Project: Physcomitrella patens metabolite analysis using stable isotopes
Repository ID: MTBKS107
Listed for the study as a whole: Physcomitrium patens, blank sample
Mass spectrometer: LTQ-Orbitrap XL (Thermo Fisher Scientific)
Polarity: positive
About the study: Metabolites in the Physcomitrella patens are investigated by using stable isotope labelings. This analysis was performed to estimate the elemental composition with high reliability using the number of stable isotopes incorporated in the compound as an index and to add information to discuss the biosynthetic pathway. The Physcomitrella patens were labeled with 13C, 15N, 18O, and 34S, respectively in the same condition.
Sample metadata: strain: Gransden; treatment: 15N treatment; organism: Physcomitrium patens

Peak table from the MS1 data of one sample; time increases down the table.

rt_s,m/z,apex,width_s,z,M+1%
1042,937.329,1.8e5,6,-,-
1042,221.115,1.5e5,11,-,-
1042,342.303,1.4e5,11,-,-
1043,393.176,1.0e6,12,1,17
1043,787.463,4.1e5,15,1,49
1043,171.157,3.2e5,9,-,-
1043,226.152,1.8e5,6,-,-
1043,429.210,1.8e5,12,-,-
1045,305.199,6.3e5,9,1,13
1045,428.213,4.5e5,11,-,-
1045,188.069,3.3e5,15,-,-
1045,302.207,2.3e5,8,-,-
1045,821.365,2.2e5,11,-,-
1046,180.144,7.5e5,6,2,27
1046,181.640,5.9e5,6,2,22
1046,181.141,4.2e5,6,-,-
1046,395.674,4.0e5,8,2,27
1046,363.269,4.0e5,6,1,28
1046,180.643,3.1e5,6,-,-
1046,359.281,2.3e5,8,-,-
1046,315.097,2.1e5,8,-,-
1046,705.277,2.1e5,6,-,-
1048,189.073,3.3e5,6,-,-
1048,673.258,2.9e5,12,-,-
1048,311.175,2.9e5,8,-,-
1048,675.252,2.7e5,12,1,35
1048,239.117,2.1e5,8,-,-
1048,324.182,2.0e5,9,-,-
1048,362.272,1.8e5,12,-,-
1048,294.101,1.4e5,6,-,-
1049,673.318,6.8e5,9,1,40
1049,377.275,3.3e5,13,-,-
1049,577.145,3.2e5,8,1,29
1049,575.151,2.7e5,9,-,-
1049,189.167,1.6e5,9,-,-
1051,275.167,1.0e6,10,1,15
1051,616.272,7.4e5,11,-,-
1051,189.650,7.2e5,9,-,-
1051,272.176,3.7e5,10,-,-
1051,274.170,3.2e5,10,-,-
